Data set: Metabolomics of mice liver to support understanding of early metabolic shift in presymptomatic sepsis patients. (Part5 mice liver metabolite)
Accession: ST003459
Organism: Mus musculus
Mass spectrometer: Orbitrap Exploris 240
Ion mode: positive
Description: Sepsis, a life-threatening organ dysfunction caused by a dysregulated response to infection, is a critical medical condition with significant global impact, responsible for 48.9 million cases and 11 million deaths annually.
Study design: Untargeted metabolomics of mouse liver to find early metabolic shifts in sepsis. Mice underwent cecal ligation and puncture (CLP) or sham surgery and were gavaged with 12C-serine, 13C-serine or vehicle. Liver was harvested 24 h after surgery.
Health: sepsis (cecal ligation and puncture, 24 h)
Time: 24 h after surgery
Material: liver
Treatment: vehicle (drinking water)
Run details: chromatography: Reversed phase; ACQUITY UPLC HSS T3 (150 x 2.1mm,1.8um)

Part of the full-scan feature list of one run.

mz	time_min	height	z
490.284	6.37	1.5e5	-
225.110	6.37	1.4e5	-
187.108	6.37	1.4e5	-
653.353	6.37	1.1e5	-
691.353	6.38	7.7e5	1
416.213	6.38	7.0e5	1
261.127	6.38	2.7e5	-
346.180	6.38	2.5e5	-
565.304	6.38	2.4e5	3
522.291	6.38	2.1e5	3
261.144	6.38	2.1e5	-
645.349	6.38	2.0e5	-
659.607	6.38	1.8e5	-
319.140	6.38	1.6e5	-
386.737	6.38	1.3e5	-
659.354	6.38	1.2e5	2
272.186	6.39	9.6e5	1
540.663	6.39	9.3e5	3
253.164	6.39	3.9e5	-
333.156	6.39	3.6e5	-
329.150	6.39	3.5e5	-
188.152	6.39	1.8e5	-
634.314	6.39	1.7e5	3
505.591	6.39	1.5e5	-
283.213	6.39	8.9e4	-
576.827	6.40	4.1e5	2
379.221	6.40	3.8e5	-
591.326	6.40	3.1e5	-
532.779	6.40	2.4e5	-
756.417	6.40	1.9e5	-
627.954	6.40	1.5e5	-
102.091	6.40	1.4e5	-
202.084	6.41	4.0e5	-
384.887	6.41	2.9e5	3
163.075	6.41	2.6e5	-
121.084	6.41	2.5e5	-
672.543	6.41	2.0e5	3
672.710	6.41	2.0e5	-
627.655	6.41	2.0e5	2
121.065	6.41	1.3e5	-
